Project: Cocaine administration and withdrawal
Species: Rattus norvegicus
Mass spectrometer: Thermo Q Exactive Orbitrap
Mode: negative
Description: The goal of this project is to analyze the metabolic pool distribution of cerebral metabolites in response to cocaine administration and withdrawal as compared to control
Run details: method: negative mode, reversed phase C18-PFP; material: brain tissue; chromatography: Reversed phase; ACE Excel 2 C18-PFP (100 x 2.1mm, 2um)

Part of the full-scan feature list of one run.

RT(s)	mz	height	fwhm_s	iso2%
32	356.0	7.1e3	2	-
33	340.1	1.3e4	2	-
33	597.0	6.4e3	2	-
33	191.0	5.3e3	3	-
33	298.0	3.4e4	2	-
33	304.1	3.0e4	2	-
33	167.0	2.4e4	2	-
33	205.1	2.2e4	2	-
33	127.0	1.4e4	2	-
33	489.9	9.3e3	2	-
33	430.0	7.6e3	2	-
33	383.0	7.5e3	1	-
34	185.0	3.8e4	2	-
34	579.0	1.6e4	2	18
34	275.2	1.4e4	3	-
34	558.0	9.2e3	2	-
34	444.9	6.9e3	2	-
34	396.0	6.1e3	1	-
34	283.1	1.2e4	3	-
34	303.1	5.5e3	4	-
34	236.1	9.3e3	3	-
35	282.1	4.4e4	3	-
35	199.0	4.2e4	3	-
35	131.1	3.8e4	3	-
35	372.0	3.8e4	2	-
35	552.7	3.6e4	2	-
35	386.9	3.5e4	2	-
35	488.7	3.5e4	2	-
35	99.0	3.4e4	3	-
35	472.0	3.1e4	2	-
35	343.0	2.7e4	2	-
35	103.1	1.7e4	3	-
35	130.1	1.6e4	2	-
35	85.1	1.4e4	3	-
35	133.1	1.2e4	2	-
35	327.0	1.2e4	2	-
35	586.3	7.9e3	2	-
35	209.1	6.9e3	2	-
35	340.9	6.7e3	2	-
35	460.9	6.2e3	2	-
36	560.0	4.3e4	2	-
36	433.8	4.3e4	2	-
36	87.0	3.9e4	3	-
36	528.6	3.9e4	3	-
36	246.1	3.4e4	2	-
36	232.1	2.2e4	3	-
36	601.0	1.9e4	2	-
36	255.1	1.8e4	2	-
36	595.9	1.7e4	3	-
36	344.1	1.6e4	2	-
36	636.2	1.2e4	2	-
36	273.0	1.0e4	2	-
36	507.8	8.6e3	2	-
36	155.0	8.1e3	3	-
36	559.0	6.9e3	3	-
36	319.2	6.4e3	3	-
36	570.9	6.1e3	3	-
36	574.7	4.2e4	2	-
36	188.1	3.7e4	2	-
36	813.7	3.5e4	2	-
36	812.7	3.4e4	2	-
36	875.7	3.3e4	2	-
36	616.8	3.1e4	2	-
36	528.8	2.8e4	2	-
36	897.9	2.6e4	3	-
36	617.9	2.1e4	2	-
36	953.7	2.0e4	3	-
36	777.9	1.9e4	2	-
36	769.8	1.8e4	3	-
36	593.0	1.8e4	4	-
36	778.7	1.6e4	2	-
36	312.0	1.3e4	2	-
36	203.1	1.1e4	2	-
36	831.9	9.3e3	2	-
36	680.9	7.5e3	2	-
36	799.8	3.8e4	3	-
36	800.8	3.4e4	3	-
36	757.8	3.0e4	4	-
36	702.9	3.0e4	3	-
36	603.9	2.8e4	3	-
36	592.7	2.7e4	6	-
36	241.1	2.7e4	3	-
36	898.8	2.4e4	2	-
36	591.7	2.3e4	6	-
36	853.9	1.8e4	3	-
36	483.0	1.8e4	2	-
36	960.9	1.7e4	4	-
36	756.0	1.6e4	3	-
36	941.9	1.5e4	2	-
36	721.9	1.3e4	2	-
36	990.5	1.0e4	2	-
36	878.0	9.5e3	2	-
36	446.9	9.2e3	2	-
36	614.7	6.4e3	2	-
36	571.9	5.8e3	2	-
36	204.2	5.5e3	3	-
36	264.1	5.3e3	4	-
37	842.9	4.4e4	4	-
37	440.9	4.4e4	2	-
37	287.0	4.4e4	2	-
37	836.0	4.2e4	2	-
37	659.0	4.1e4	2	-
37	701.9	4.0e4	2	-
37	505.9	3.7e4	4	-
37	582.0	3.7e4	2	-
37	793.8	3.3e4	3	-
37	666.7	3.1e4	5	-
37	981.0	3.0e4	2	-
37	841.9	2.9e4	3	-
37	849.9	2.9e4	2	-
37	647.0	2.9e4	5	-
37	839.9	2.8e4	6	-
37	132.1	2.7e4	2	-
37	895.8	2.5e4	3	-
37	483.7	2.5e4	5	-
37	750.8	2.4e4	3	-
37	788.0	2.4e4	4	-
37	111.0	2.3e4	2	-
37	462.9	2.3e4	3	-
37	609.9	2.3e4	6	-
37	793.0	2.3e4	2	-
37	567.9	2.2e4	4	-
37	623.9	2.1e4	1	-
37	983.9	2.1e4	2	-
37	160.1	2.0e4	2	-
37	756.9	2.0e4	5	-
37	478.0	1.8e4	3	-
37	744.3	1.7e4	2	-
37	741.8	1.7e4	2	-
37	257.1	1.6e4	2	-
37	849.0	1.6e4	2	-
37	755.2	1.1e4	2	-
37	979.9	1.1e4	3	-
37	655.1	9.5e3	2	-
37	583.7	6.8e3	2	-
37	354.2	6.2e3	3	-
37	364.9	3.7e4	2	-
37	547.9	3.1e4	2	-
37	337.1	2.8e4	1	-
37	302.1	2.6e4	4	-
37	688.9	2.3e4	8	-
37	830.1	2.1e4	3	-
37	884.9	2.0e4	2	-
37	798.9	1.9e4	3	-
37	947.7	1.9e4	5	-
37	933.7	1.8e4	6	-
37	525.2	1.0e4	2	-
37	376.1	8.9e3	2	-
37	202.1	7.1e3	3	-
38	307.1	3.5e4	5	-
38	253.1	3.4e4	5	-
38	414.0	2.5e4	4	-
38	447.9	1.8e4	5	-
38	563.0	1.1e4	3	-
38	532.6	1.0e4	2	-
38	320.0	3.3e4	3	-
38	413.1	3.3e4	4	-
38	271.1	3.3e4	2	-
38	364.1	3.0e4	5	-
38	355.1	2.2e4	6	-
38	380.1	1.7e4	2	-
38	233.0	1.4e4	3	-
38	266.2	4.0e4	4	-
38	224.0	3.5e4	3	-
38	508.0	3.3e4	3	-
38	407.9	3.2e4	4	-
38	575.9	3.0e4	3	-
38	377.1	3.0e4	4	-
38	230.1	2.9e4	2	-
38	869.0	2.9e4	3	-
38	644.0	2.7e4	2	-
38	778.0	2.6e4	4	-
38	801.8	2.5e4	4	-
38	713.9	2.5e4	2	-
38	957.0	2.5e4	3	-
38	587.0	2.4e4	4	-
38	785.1	2.4e4	2	-
38	818.1	2.4e4	3	-
38	856.7	2.3e4	4	-
38	779.1	2.3e4	3	-
38	909.9	2.2e4	4	-
38	678.9	2.1e4	2	-
38	583.1	2.1e4	4	-
38	500.9	2.1e4	5	-
38	760.5	2.1e4	5	-
38	272.0	2.1e4	2	-
38	824.0	2.1e4	4	-
38	641.0	2.0e4	4	-
38	749.9	2.0e4	6	-
38	924.7	1.9e4	4	-
38	472.9	1.8e4	3	-
38	776.9	1.8e4	2	-
38	481.9	1.8e4	4	-
38	465.9	1.7e4	2	-
38	672.9	1.6e4	3	-
38	697.7	1.5e4	4	-
38	814.8	1.5e4	2	-
38	719.0	1.4e4	2	-
38	247.0	1.4e4	3	-
39	251.0	3.7e4	4	-
